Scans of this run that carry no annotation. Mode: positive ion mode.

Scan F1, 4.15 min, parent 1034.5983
337.2510;12 | 338.2552;4 | 462.2657;100 | 463.2691;32 | 464.2672;10 | 480.2758;50 | 481.2795;16 | 482.2767;5 | 498.2868;33 | 499.2894;11 | 516.2972;12 | 517.3003;4 | 1031.5922;8 | 1032.5980;5

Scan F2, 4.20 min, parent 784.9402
337.2505;18 | 413.2673;10 | 462.2655;87 | 463.2687;26 | 464.2687;8 | 480.2743;40 | 481.2778;14 | 498.2892;19 | 502.2535;8 | 516.2987;8 | 520.2692;26 | 538.2807;100 | 539.2834;27 | 540.2850;8

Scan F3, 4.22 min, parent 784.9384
337.2543;17 | 413.2664;9 | 462.2652;92 | 463.2701;29 | 464.2688;8 | 480.2763;34 | 481.2821;13 | 498.2884;20 | 499.2888;8 | 502.2565;8 | 520.2665;21 | 538.2798;100 | 539.2822;31 | 540.2739;10

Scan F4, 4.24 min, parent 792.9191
275.1028;14 | 337.2515;20 | 338.2537;4 | 462.2660;100 | 463.2683;32 | 464.2560;8 | 480.2772;28 | 481.2793;9 | 498.2857;14 | 500.2126;10 | 501.2193;5 | 520.2720;6 | 538.2805;16 | 554.2413;6

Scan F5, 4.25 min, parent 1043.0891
462.2668;63 | 463.2697;18 | 480.2769;55 | 481.2800;19 | 494.3086;21 | 498.2879;72 | 499.2935;19 | 516.2979;44 | 517.3027;13 | 538.2809;100 | 539.2814;29 | 540.2806;14 | 1031.5986;37 | 1032.5917;23

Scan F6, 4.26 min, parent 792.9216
337.2520;22 | 338.2553;6 | 462.2675;100 | 463.2697;34 | 464.2716;13 | 480.2787;43 | 481.2784;12 | 498.2857;19 | 499.2943;8 | 500.2097;15 | 518.2233;7 | 520.2692;8 | 538.2800;22 | 539.2838;7

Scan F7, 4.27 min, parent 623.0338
289.9439;9 | 331.9542;15 | 351.9597;10 | 393.9703;23 | 413.9776;16 | 415.9716;15 | 455.9874;20 | 457.9828;7 | 475.9927;24 | 477.9905;42 | 540.0051;100 | 541.0115;12 | 558.0166;34 | 623.0339;93

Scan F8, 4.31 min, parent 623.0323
289.9427;7 | 331.9535;13 | 351.9583;8 | 393.9705;20 | 413.9766;14 | 415.9713;13 | 455.9885;19 | 457.9828;7 | 475.9919;22 | 477.9895;39 | 540.0053;97 | 541.0074;12 | 558.0143;33 | 623.0321;100

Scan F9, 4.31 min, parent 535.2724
148.0046;43 | 227.1434;12 | 319.2374;10 | 337.2512;41 | 395.2529;23 | 413.2636;23 | 462.2662;100 | 463.2678;30 | 480.2780;10 | 484.2478;36 | 500.2132;19 | 502.2593;29 | 518.2219;13 | 520.2651;21

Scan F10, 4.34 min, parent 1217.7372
144.1021;100 | 145.1024;14 | 365.2340;9 | 462.2587;14 | 508.3198;44 | 509.3322;12 | 526.2434;9 | 526.3356;70 | 527.3341;14 | 538.2755;15 | 542.3337;12 | 544.3436;49 | 545.3491;19 | 554.2281;10

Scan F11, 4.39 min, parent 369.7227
99.1040;3 | 113.0632;5 | 116.0685;18 | 116.1048;17 | 117.1117;3 | 123.0801;14 | 125.0988;4 | 127.0740;12 | 137.0850;3 | 158.0762;7 | 158.1182;100 | 159.1185;5 | 176.1225;3 | 233.1497;8

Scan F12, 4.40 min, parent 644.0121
97.0300;5 | 121.1044;5 | 158.1143;6 | 227.1160;5 | 241.1299;6 | 377.2873;5 | 462.2682;5 | 554.1284;6 | 554.2460;100 | 555.2518;25 | 556.1953;6 | 556.2325;6 | 556.2577;7 | 572.2546;16

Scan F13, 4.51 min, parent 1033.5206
309.2570;17 | 337.2564;20 | 462.2646;58 | 463.2737;16 | 480.2794;57 | 481.2804;22 | 498.2851;100 | 499.2875;27 | 502.2599;20 | 520.1945;16 | 520.2726;94 | 521.2665;37 | 538.2902;29 | 1033.5228;16

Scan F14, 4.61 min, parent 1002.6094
339.2677;3 | 464.2813;100 | 465.2846;32 | 466.2822;9 | 482.2912;14 | 483.2955;4 | 500.3019;3

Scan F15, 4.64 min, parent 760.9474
148.0042;3 | 462.2692;5 | 464.2809;100 | 465.2860;33 | 466.2823;11 | 482.2929;14 | 483.2990;5 | 486.2644;23 | 487.2720;6 | 504.2766;26 | 505.2719;8 | 522.2867;58 | 523.2864;21 | 524.2965;4

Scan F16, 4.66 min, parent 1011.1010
464.2805;94 | 465.2856;31 | 466.2868;9 | 480.2738;7 | 482.2912;47 | 483.2935;14 | 500.3026;47 | 501.3072;13 | 504.2752;12 | 522.2855;100 | 523.2886;29 | 524.2827;9 | 999.6034;10 | 1000.5922;6

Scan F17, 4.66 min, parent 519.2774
126.0223;12 | 148.0049;74 | 201.1618;11 | 208.0639;11 | 215.1786;10 | 321.2561;9 | 339.2665;22 | 397.2669;13 | 464.2813;86 | 465.2852;28 | 466.2822;11 | 486.2631;100 | 502.2323;28 | 504.2714;34

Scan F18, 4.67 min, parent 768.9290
339.2671;5 | 464.2813;100 | 465.2891;29 | 466.2782;8 | 482.2952;12 | 483.2940;3 | 486.2689;3 | 500.3063;8 | 502.2289;5 | 504.2800;6 | 522.2890;18 | 523.2850;4 | 538.2712;3 | 544.2700;6

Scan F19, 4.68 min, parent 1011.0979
464.2819;94 | 465.2856;29 | 466.2844;9 | 482.2934;41 | 483.2936;12 | 500.3035;71 | 501.3061;17 | 502.3027;7 | 504.2717;8 | 522.2853;100 | 523.2877;34 | 524.2868;9 | 999.6141;11 | 1000.6045;9

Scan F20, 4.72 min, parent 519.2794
148.0047;52 | 215.1805;8 | 321.2575;7 | 339.2666;18 | 397.2691;29 | 462.2675;6 | 464.2808;100 | 465.2848;28 | 466.2869;9 | 486.2614;73 | 487.2580;7 | 502.2318;24 | 503.2252;7 | 504.2722;38

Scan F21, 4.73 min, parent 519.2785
126.0244;16 | 148.0043;83 | 208.0663;11 | 215.1795;11 | 339.2668;20 | 361.2497;10 | 397.2716;35 | 464.2815;100 | 465.2867;36 | 466.2846;14 | 486.2631;96 | 502.2277;28 | 503.2354;9 | 504.2763;51

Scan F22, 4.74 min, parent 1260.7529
464.2803;52 | 465.2862;14 | 482.2933;38 | 483.3021;15 | 500.3026;100 | 501.3083;31 | 522.2865;63 | 523.2909;20 | 999.6006;39 | 1000.6083;30 | 1001.6162;17 | 1021.5869;38 | 1022.5916;25 | 1023.5964;12

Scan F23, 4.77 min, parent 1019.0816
462.2665;7 | 464.2810;58 | 465.2815;22 | 480.2810;6 | 482.2931;23 | 483.2954;10 | 498.2896;5 | 500.3021;44 | 501.3074;16 | 504.2719;10 | 522.2847;100 | 523.2892;25 | 524.2873;7 | 544.2728;5

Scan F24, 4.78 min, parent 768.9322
339.2689;5 | 464.2819;100 | 465.2169;4 | 465.2857;33 | 466.2822;11 | 482.2892;9 | 483.2998;5 | 486.2522;5 | 500.3010;6 | 502.2273;5 | 504.2766;13 | 522.2886;26 | 523.2915;6 | 544.2623;8

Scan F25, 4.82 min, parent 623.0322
289.9426;7 | 331.9529;13 | 351.9583;10 | 393.9693;23 | 413.9774;16 | 415.9749;15 | 455.9854;20 | 457.9803;8 | 475.9937;22 | 477.9889;36 | 540.0071;100 | 541.0101;13 | 558.0172;34 | 623.0327;94

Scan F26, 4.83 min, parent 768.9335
339.2727;6 | 464.2818;100 | 465.2831;38 | 466.2799;10 | 482.2969;13 | 483.2949;6 | 486.2630;5 | 487.2567;5 | 500.2995;11 | 504.2737;13 | 522.2800;39 | 523.2878;11 | 538.2565;6 | 544.2617;13

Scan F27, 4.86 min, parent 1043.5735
464.2849;30 | 482.2955;13 | 500.2895;13 | 504.2363;10 | 504.2702;9 | 522.2803;46 | 523.2964;33 | 524.2972;18 | 544.1724;10 | 544.2688;100 | 545.2332;17 | 545.2770;39 | 546.2569;17 | 1039.5687;8

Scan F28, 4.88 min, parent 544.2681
95.0867;2 | 133.0998;2 | 193.1185;2 | 312.2826;2 | 403.2853;2 | 414.0606;2 | 457.3218;2 | 475.3418;4 | 486.2329;2 | 508.3217;2 | 526.2537;5 | 527.2795;2 | 538.2595;3 | 544.2682;100

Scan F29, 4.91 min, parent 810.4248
230.1017;5 | 405.2309;2 | 457.2962;1 | 464.2900;2 | 538.2407;1 | 544.2586;3 | 552.3088;1 | 562.3123;2 | 652.3256;9 | 653.3322;3 | 710.4054;6 | 711.4171;3 | 808.3912;3 | 810.4250;100

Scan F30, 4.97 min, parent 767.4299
153.0947;5 | 184.0744;4 | 303.1362;4 | 355.2597;5 | 359.1889;6 | 359.2218;5 | 431.2796;4 | 432.2744;9 | 512.1500;4 | 538.2261;5 | 596.2956;5 | 724.4305;15 | 725.4342;9 | 767.4267;100

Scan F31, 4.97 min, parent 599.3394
147.1189;5 | 160.1158;5 | 287.1344;13 | 327.1661;5 | 355.2595;11 | 423.2344;11 | 441.1675;5 | 441.2445;35 | 442.2501;11 | 544.2733;5 | 578.2874;7 | 596.3030;20 | 597.3094;16 | 599.3408;100

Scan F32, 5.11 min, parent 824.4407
284.1605;3 | 439.3033;4 | 538.2473;3 | 543.2656;3 | 548.2936;3 | 552.2715;5 | 566.3324;7 | 621.9763;3 | 666.3348;9 | 706.4025;3 | 724.4328;30 | 725.4294;15 | 726.4321;3 | 824.4382;100

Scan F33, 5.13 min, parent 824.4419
187.0879;6 | 231.0859;15 | 234.1647;7 | 278.0891;13 | 421.2234;6 | 538.2341;7 | 602.2253;7 | 602.2845;6 | 666.3284;7 | 724.4340;33 | 725.4335;15 | 726.4570;8 | 806.4286;6 | 824.4385;100

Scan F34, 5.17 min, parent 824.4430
280.0898;1 | 280.1155;2 | 566.2875;2 | 594.2662;2 | 595.2789;1 | 662.3367;2 | 680.2294;2 | 680.3700;10 | 681.3148;2 | 681.3666;4 | 682.3645;4 | 706.3628;2 | 822.3961;2 | 824.4387;100

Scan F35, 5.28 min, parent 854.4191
434.2163;3 | 548.2993;10 | 549.2765;6 | 565.3057;5 | 580.2750;3 | 694.3448;40 | 695.2331;3 | 695.3393;14 | 696.3605;4 | 708.2950;3 | 708.3526;13 | 709.3716;3 | 852.4565;4 | 854.4194;100

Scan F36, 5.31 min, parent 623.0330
291.9387;7 | 331.9525;14 | 351.9565;13 | 393.9687;25 | 413.9776;14 | 415.9715;15 | 455.9894;22 | 457.9848;7 | 475.9904;25 | 477.9917;42 | 540.0078;100 | 541.0078;9 | 558.0186;32 | 623.0338;85

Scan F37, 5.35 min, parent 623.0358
289.9421;6 | 331.9546;14 | 351.9614;8 | 393.9698;22 | 413.9748;15 | 415.9714;14 | 455.9875;18 | 475.9915;25 | 477.9901;37 | 478.9858;6 | 540.0073;100 | 541.0082;12 | 558.0165;34 | 623.0330;94

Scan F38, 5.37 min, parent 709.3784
405.2248;2 | 423.2433;2 | 437.2142;3 | 465.2096;3 | 466.2117;1 | 533.2696;3 | 534.2724;1 | 551.2057;2 | 551.2802;13 | 552.2894;4 | 581.3276;1 | 609.3256;2 | 707.3541;2 | 709.3769;100

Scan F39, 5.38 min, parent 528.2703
123.0570;4 | 123.0809;21 | 129.0573;6 | 137.0948;7 | 151.0762;4 | 153.0907;3 | 169.0875;3 | 177.1204;4 | 184.0692;3 | 189.1662;4 | 233.1616;4 | 289.1764;5 | 363.3051;3 | 528.2709;100

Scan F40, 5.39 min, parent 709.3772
337.1509;2 | 437.2115;4 | 438.2102;1 | 465.2129;3 | 533.2729;4 | 551.2111;2 | 551.2828;16 | 552.2663;4 | 552.2986;3 | 563.3097;1 | 581.3215;2 | 609.3426;3 | 691.3661;1 | 709.3775;100

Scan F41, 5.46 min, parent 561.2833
142.9393;100 | 144.9342;5 | 159.1193;2 | 160.9415;3 | 213.1643;2 | 365.3132;3 | 367.3255;2 | 441.3322;18 | 442.3467;6 | 459.3459;3 | 522.2589;2 | 528.3209;3 | 559.2433;2 | 561.2792;99

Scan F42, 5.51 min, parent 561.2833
113.0607;10 | 123.0576;4 | 123.0802;12 | 142.9392;100 | 144.9357;6 | 151.0746;4 | 177.1293;4 | 193.1215;5 | 274.1263;4 | 289.1739;4 | 441.3382;14 | 442.3266;5 | 540.2588;4 | 561.2808;34

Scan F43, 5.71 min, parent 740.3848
158.1099;4 | 184.0747;5 | 309.1614;3 | 423.2167;3 | 457.3281;4 | 468.2136;3 | 496.2217;3 | 581.2790;3 | 581.3181;7 | 582.2454;6 | 582.2947;12 | 583.3223;4 | 738.3639;3 | 740.3882;100

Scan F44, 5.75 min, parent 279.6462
104.1093;35 | 125.0015;17 | 149.0116;18 | 167.0235;13 | 172.9499;9 | 181.0292;8 | 184.0737;100 | 185.0749;9 | 190.9618;12 | 216.9794;15 | 228.9790;20 | 240.1016;12 | 246.9859;9 | 258.0386;11

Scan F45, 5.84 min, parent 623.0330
291.9377;7 | 331.9554;16 | 351.9586;8 | 393.9675;22 | 413.9756;20 | 415.9750;16 | 455.9867;18 | 475.9910;26 | 477.9908;38 | 539.8948;6 | 540.0054;94 | 541.0128;16 | 558.0177;38 | 623.0333;100

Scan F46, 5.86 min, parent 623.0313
287.9434;8 | 290.9195;7 | 331.9592;12 | 351.9563;7 | 393.9684;22 | 413.9711;13 | 415.9743;16 | 455.9864;21 | 475.9932;29 | 477.9879;32 | 540.0061;97 | 541.0074;10 | 558.0153;33 | 623.0320;100

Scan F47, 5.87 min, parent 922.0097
121.0949;3 | 459.2158;4 | 459.2534;7 | 460.2437;4 | 467.1672;4 | 518.3094;10 | 519.3250;5 | 528.0978;3 | 530.3120;6 | 542.3246;5 | 677.9792;3 | 790.0131;4 | 922.0135;100

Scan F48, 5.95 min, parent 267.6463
98.9850;14 | 104.1072;19 | 112.9922;12 | 125.0006;11 | 131.0028;7 | 149.0171;12 | 154.9425;6 | 163.0161;7 | 167.0258;7 | 172.9555;15 | 184.0733;100 | 190.9618;21 | 216.9801;44 | 228.9795;15

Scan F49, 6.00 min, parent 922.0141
104.1037;7 | 184.0749;8 | 185.0226;5 | 340.2907;7 | 459.2543;5 | 463.2181;6 | 485.2614;7 | 518.3271;11 | 524.2766;6 | 544.3253;11 | 545.3359;6 | 789.9885;5 | 859.3568;4 | 922.0121;100

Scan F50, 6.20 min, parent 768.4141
184.0726;4 | 205.1542;2 | 405.2237;2 | 510.2152;3 | 510.2626;6 | 549.2871;2 | 565.3106;2 | 595.3010;2 | 624.3342;32 | 625.3386;10 | 625.5185;2 | 626.3259;3 | 654.3591;2 | 768.4161;100

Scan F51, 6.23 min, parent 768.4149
184.0761;2 | 451.2308;2 | 463.2809;1 | 510.2721;6 | 549.3126;1 | 606.3253;3 | 624.3382;25 | 625.3452;11 | 625.5265;2 | 626.3350;3 | 654.3345;2 | 654.3679;2 | 655.3399;2 | 768.4141;100

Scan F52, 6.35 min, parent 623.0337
289.9448;9 | 331.9529;10 | 351.9619;14 | 393.9695;24 | 413.9775;14 | 415.9745;14 | 455.9908;25 | 457.9820;8 | 475.9945;26 | 477.9898;48 | 540.0056;94 | 540.9954;13 | 558.0198;29 | 623.0324;100

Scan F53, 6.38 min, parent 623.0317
269.9391;9 | 331.9513;12 | 351.9590;9 | 393.9683;21 | 413.9732;17 | 415.9701;18 | 455.9885;20 | 457.9793;8 | 475.9916;27 | 477.9892;44 | 540.0071;97 | 541.0089;11 | 558.0167;40 | 623.0315;100

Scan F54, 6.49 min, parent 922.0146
135.0016;6 | 165.0747;4 | 181.0443;4 | 184.0727;17 | 227.1176;4 | 249.0626;4 | 301.1015;9 | 301.1390;33 | 302.1261;7 | 302.1548;8 | 487.2695;10 | 546.3414;4 | 790.0162;5 | 922.0154;100

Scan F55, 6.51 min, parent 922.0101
135.0051;6 | 177.1059;5 | 184.0746;16 | 301.1412;37 | 420.8941;7 | 473.2370;6 | 575.2830;5 | 576.8817;5 | 644.0182;7 | 677.9724;5 | 778.5493;5 | 789.9894;5 | 805.3054;5 | 922.0115;100

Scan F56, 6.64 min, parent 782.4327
135.0047;10 | 140.0717;6 | 146.9795;9 | 165.0012;6 | 184.0727;100 | 185.0781;5 | 186.0793;6 | 444.9031;5 | 595.4675;8 | 597.4437;6 | 597.4798;8 | 624.3341;9 | 719.4564;8 | 780.4441;8

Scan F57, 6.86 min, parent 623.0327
165.0932;12 | 289.9415;11 | 331.9501;14 | 351.9597;11 | 393.9704;30 | 413.9732;16 | 415.9728;12 | 455.9884;27 | 475.9935;29 | 477.9914;42 | 540.0057;87 | 541.0034;19 | 558.0163;41 | 623.0333;100

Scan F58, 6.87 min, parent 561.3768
133.1001;7 | 141.0156;14 | 159.1188;10 | 161.1346;11 | 173.1293;8 | 213.1673;7 | 241.1970;8 | 253.1920;17 | 254.2020;33 | 255.2097;100 | 256.2110;18 | 259.2419;7 | 367.3348;61 | 368.3361;21

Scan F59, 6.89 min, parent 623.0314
289.9433;14 | 331.9576;15 | 351.9538;12 | 353.9545;7 | 393.9730;23 | 413.9778;14 | 415.9691;14 | 455.9867;25 | 475.9913;21 | 477.9905;41 | 540.0060;100 | 540.9971;11 | 558.0157;40 | 623.0295;96

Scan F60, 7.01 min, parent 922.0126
146.9816;11 | 175.1450;6 | 184.0727;18 | 200.9603;6 | 204.1958;6 | 301.1379;18 | 302.1462;8 | 337.2794;10 | 472.2934;5 | 595.0744;9 | 605.5676;5 | 818.0093;5 | 922.0117;100

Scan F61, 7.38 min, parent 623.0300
125.9938;10 | 329.9566;7 | 331.9547;16 | 333.9456;8 | 393.9624;22 | 413.9691;14 | 415.9693;18 | 455.9930;17 | 475.9905;25 | 477.9893;39 | 540.0032;100 | 541.0099;15 | 558.0134;29 | 623.0310;76

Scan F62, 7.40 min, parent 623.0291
269.9371;9 | 289.9423;9 | 331.9506;17 | 351.9512;10 | 393.9734;24 | 413.9728;12 | 415.9670;20 | 455.9866;18 | 475.9933;27 | 477.9865;37 | 540.0071;100 | 541.0089;12 | 558.0178;31 | 623.0309;80

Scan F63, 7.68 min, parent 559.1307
135.0112;4 | 158.9651;4 | 167.9884;4 | 226.9534;4 | 301.1429;6 | 316.1220;3 | 557.2537;4 | 559.1307;100

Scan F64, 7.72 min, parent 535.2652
135.0000;5 | 135.0182;4 | 200.9539;5 | 241.0788;3 | 256.2739;5 | 261.1560;3 | 447.2492;4 | 463.2257;3 | 463.2773;4 | 476.2441;6 | 477.2361;4 | 507.1988;3 | 507.2532;5 | 535.2650;100

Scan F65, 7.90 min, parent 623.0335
289.9442;10 | 292.9120;8 | 331.9541;19 | 351.9597;12 | 393.9658;20 | 413.9777;15 | 415.9739;15 | 455.9868;19 | 475.9958;15 | 477.9954;33 | 540.0063;100 | 541.0117;9 | 558.0140;29 | 623.0311;100

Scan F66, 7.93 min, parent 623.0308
331.9494;15 | 351.9498;15 | 393.9640;22 | 413.9767;23 | 415.9735;14 | 455.9428;9 | 455.9845;20 | 475.9912;33 | 477.9915;32 | 539.9147;9 | 540.0037;100 | 541.0128;13 | 558.0219;42 | 623.0286;97

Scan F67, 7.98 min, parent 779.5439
146.9823;6 | 184.0734;100 | 185.0765;4 | 575.5037;2 | 597.4832;4 | 598.4871;2 | 721.4773;7 | 722.4791;3

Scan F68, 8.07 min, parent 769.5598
146.9822;11 | 184.0730;100 | 185.0786;8 | 575.5071;3 | 597.4822;8 | 598.4850;3 | 627.5178;5 | 695.4548;3 | 721.4792;11 | 722.4793;4 | 754.5384;7 | 755.5386;3 | 758.5632;11 | 759.5656;6

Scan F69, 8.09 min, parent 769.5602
146.9828;13 | 184.0732;100 | 185.0769;4 | 575.5004;3 | 597.4850;8 | 598.4891;3 | 627.5173;4 | 721.4838;8 | 722.4838;3 | 754.5352;5 | 758.5684;10 | 759.5759;5

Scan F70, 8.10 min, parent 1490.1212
184.0742;100 | 185.0715;9 | 728.5269;10 | 732.4792;6 | 732.5554;43 | 733.5058;8 | 733.5567;14 | 734.5380;8 | 758.5634;49 | 759.5786;20 | 760.5682;8 | 780.5477;44 | 781.5575;20 | 1490.1299;30

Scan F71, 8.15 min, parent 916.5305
146.9805;44 | 188.0066;7 | 575.5040;15 | 597.4164;8 | 597.4836;50 | 598.4843;19 | 721.3738;10 | 721.4804;52 | 722.4921;26 | 723.4933;8 | 780.5482;100 | 781.5184;23 | 781.5576;33 | 782.5687;16

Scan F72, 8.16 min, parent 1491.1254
184.0719;100 | 185.0779;9 | 732.5522;46 | 733.5618;14 | 734.5621;7 | 758.4921;11 | 758.5629;54 | 759.5215;11 | 759.5867;14 | 760.5869;7 | 780.5539;34 | 781.5498;23 | 848.5364;8 | 1491.1218;22

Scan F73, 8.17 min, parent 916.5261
146.9819;56 | 164.9914;8 | 575.5012;15 | 597.4813;41 | 598.4891;14 | 721.4727;45 | 722.3270;6 | 722.4193;5 | 722.4845;28 | 723.5151;6 | 780.5536;100 | 781.5499;49 | 782.5016;9 | 782.5633;10

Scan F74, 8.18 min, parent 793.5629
146.9837;26 | 184.0734;100 | 185.0752;17 | 597.4908;16 | 621.4969;7 | 623.5024;9 | 651.5317;26 | 652.5381;17 | 721.4808;9 | 722.5017;7 | 745.4835;8 | 747.4935;7 | 780.5515;32 | 781.5490;17

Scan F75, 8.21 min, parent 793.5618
146.9812;22 | 184.0732;100 | 185.0724;11 | 597.4870;13 | 598.4846;6 | 621.4808;6 | 623.4906;8 | 651.5320;12 | 652.5417;8 | 721.4781;15 | 722.4803;5 | 747.4870;7 | 780.5536;25 | 781.5581;20

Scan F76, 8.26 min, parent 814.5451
146.9816;16 | 184.0729;100 | 185.0776;11 | 597.4923;7 | 627.5294;5 | 721.4921;10 | 722.5062;4 | 751.5052;3 | 780.5478;33 | 781.5389;16 | 782.5495;8 | 810.5806;5 | 810.6265;5 | 811.6027;8

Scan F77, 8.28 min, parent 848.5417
146.9814;60 | 164.9943;5 | 184.0729;12 | 575.4996;22 | 576.5029;7 | 597.4833;51 | 598.4850;23 | 721.4754;48 | 722.4684;16 | 723.4778;10 | 780.3664;5 | 780.5561;100 | 781.5563;43 | 782.5587;14

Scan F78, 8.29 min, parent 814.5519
146.9821;14 | 184.0352;6 | 184.0744;100 | 597.4846;6 | 627.5184;6 | 721.4826;11 | 722.4743;8 | 780.4451;5 | 780.5514;30 | 781.5569;17 | 782.5463;6 | 810.5934;9 | 811.5949;8 | 812.5818;5

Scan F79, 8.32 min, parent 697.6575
146.9866;4 | 184.0321;4 | 184.0733;46 | 226.9524;5 | 360.3233;100 | 361.3278;18 | 362.3337;4 | 514.4584;5

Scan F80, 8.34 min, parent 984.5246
146.9823;38 | 575.4931;9 | 597.4764;26 | 598.4711;8 | 598.4968;8 | 599.4766;7 | 721.4246;13 | 721.4771;41 | 722.4744;12 | 723.4814;8 | 754.5457;7 | 780.5530;100 | 781.5559;49 | 782.5590;9

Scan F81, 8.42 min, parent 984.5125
146.9814;46 | 575.5025;8 | 597.4006;7 | 597.4854;30 | 599.4766;10 | 721.3860;9 | 721.4783;30 | 722.4662;18 | 723.4877;6 | 780.4202;14 | 780.5548;100 | 781.5602;51 | 782.5746;21 | 783.5577;7

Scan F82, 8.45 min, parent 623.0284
289.9378;12 | 331.9554;17 | 351.9581;12 | 393.9684;17 | 415.9671;9 | 455.9720;13 | 457.9824;9 | 475.9944;14 | 477.9890;37 | 539.9226;10 | 540.0068;100 | 541.0086;10 | 558.0165;40 | 623.0326;65

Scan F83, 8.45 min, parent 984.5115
146.9827;25 | 575.4995;7 | 597.4823;29 | 598.4693;10 | 721.4460;19 | 721.4762;24 | 722.4570;12 | 780.3893;6 | 780.4437;11 | 780.5491;100 | 781.4437;6 | 781.5525;41 | 782.5517;6 | 848.5209;10

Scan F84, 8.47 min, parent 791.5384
120.9646;3 | 146.9805;19 | 164.0081;10 | 184.0729;100 | 185.0763;10 | 597.4761;4 | 601.5118;3 | 623.4980;5 | 649.5164;8 | 650.5154;4 | 721.4767;3 | 747.4803;5 | 748.4952;3 | 780.5529;3

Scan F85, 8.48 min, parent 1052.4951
146.9696;10 | 575.5077;11 | 597.4882;26 | 721.3995;9 | 721.4774;23 | 722.4653;12 | 722.4992;12 | 780.5513;100 | 781.4732;18 | 781.5388;43 | 782.5165;12 | 806.5207;9 | 806.5674;14 | 848.5287;13

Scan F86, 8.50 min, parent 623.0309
125.9938;16 | 289.9416;11 | 331.9497;21 | 351.9617;18 | 393.9709;31 | 413.9763;15 | 455.9869;30 | 476.0024;27 | 477.9348;17 | 477.9923;54 | 540.0031;100 | 541.0086;11 | 558.0214;43 | 623.0289;88

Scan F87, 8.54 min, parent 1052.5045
146.9828;18 | 362.0945;5 | 597.4816;20 | 598.4807;7 | 721.4683;26 | 722.4055;6 | 722.4910;14 | 723.5103;5 | 780.2982;5 | 780.4142;12 | 780.5453;100 | 781.5549;45 | 782.5623;17 | 806.5335;6

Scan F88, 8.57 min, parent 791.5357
146.9813;18 | 164.0094;13 | 184.0728;100 | 185.0764;9 | 597.4838;7 | 601.5178;3 | 623.5016;5 | 649.5176;9 | 650.5090;5 | 721.4832;5 | 747.4843;7 | 748.4919;3 | 780.5400;4 | 781.5453;3

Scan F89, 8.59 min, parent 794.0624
146.9809;38 | 164.0094;19 | 184.0728;100 | 597.4906;13 | 623.5048;17 | 649.5128;16 | 650.5056;11 | 721.4676;19 | 747.4892;20 | 748.4973;13 | 780.5593;37 | 781.5479;22 | 790.5413;14 | 791.5264;12

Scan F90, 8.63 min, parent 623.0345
289.9377;11 | 331.9553;17 | 351.9630;13 | 393.9722;20 | 413.9797;11 | 415.9692;10 | 455.9879;27 | 457.9831;14 | 475.9929;25 | 477.9883;37 | 540.0040;100 | 541.0070;19 | 558.0169;34 | 623.0256;77

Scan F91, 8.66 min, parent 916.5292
146.9826;62 | 575.5023;23 | 576.5079;9 | 597.4264;13 | 597.4877;60 | 598.4803;22 | 599.4937;9 | 721.3868;10 | 721.4744;53 | 722.4869;21 | 780.5494;100 | 781.4697;9 | 781.5478;45 | 782.5378;16

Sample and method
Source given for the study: animalia
Mass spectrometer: maXis
Preparation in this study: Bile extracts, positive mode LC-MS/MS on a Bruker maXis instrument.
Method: positive mode LC-MS/MS, maXis
Material: bile
Data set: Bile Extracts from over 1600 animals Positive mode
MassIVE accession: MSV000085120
